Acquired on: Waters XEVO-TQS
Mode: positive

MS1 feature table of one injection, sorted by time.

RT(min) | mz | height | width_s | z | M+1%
12.25 | 135.607 | 1.7e7 | 11 | - | -
12.25 | 676.462 | 1.6e7 | 24 | - | -
12.25 | 676.590 | 1.6e7 | 6 | - | -
12.26 | 282.636 | 1.8e7 | 15 | - | -
12.26 | 336.935 | 1.7e7 | 9 | - | -
12.26 | 214.567 | 1.6e7 | 19 | - | -
12.28 | 283.981 | 2.3e7 | 19 | - | -
12.28 | 135.671 | 2.0e7 | 22 | - | -
12.30 | 680.752 | 1.8e7 | 33 | - | -
12.30 | 337.127 | 1.7e7 | 18 | - | -
12.30 | 69.066 | 1.7e7 | 23 | - | -
12.30 | 353.327 | 1.5e7 | 12 | - | -
12.30 | 319.134 | 1.5e7 | 22 | - | -
12.31 | 284.621 | 1.5e7 | 10 | - | -
12.33 | 317.598 | 1.6e7 | 11 | - | -
12.33 | 367.093 | 1.4e7 | 10 | - | -
12.35 | 481.062 | 1.7e7 | 44 | - | -
12.35 | 278.922 | 1.7e7 | 7 | - | -
12.35 | 695.156 | 1.7e7 | 14 | - | -
12.35 | 379.259 | 1.7e7 | 21 | - | -
12.35 | 82.708 | 1.6e7 | 9 | - | -
12.35 | 82.964 | 1.5e7 | 16 | - | -
12.36 | 295.442 | 1.8e7 | 10 | - | -
12.36 | 94.876 | 1.6e7 | 8 | - | -
12.36 | 95.004 | 1.6e7 | 10 | - | -
12.36 | 59.139 | 1.6e7 | 9 | - | -
12.36 | 203.360 | 1.5e7 | 11 | - | -
12.38 | 214.439 | 2.0e7 | 128 | - | -
12.38 | 481.126 | 1.8e7 | 68 | - | -
12.38 | 630.046 | 1.8e7 | 43 | - | -
12.38 | 83.156 | 1.7e7 | 22 | - | -
12.38 | 164.361 | 1.5e7 | 9 | - | -
12.40 | 277.449 | 1.9e7 | 114 | - | -
12.40 | 214.503 | 1.8e7 | 34 | - | -
12.40 | 630.751 | 1.6e7 | 12 | - | -
12.40 | 343.274 | 1.5e7 | 9 | - | -
12.40 | 425.103 | 1.5e7 | 10 | - | -
12.40 | 353.135 | 1.4e7 | 9 | - | -
12.40 | 353.263 | 1.4e7 | 7 | - | -
12.41 | 68.810 | 1.8e7 | 16 | - | -
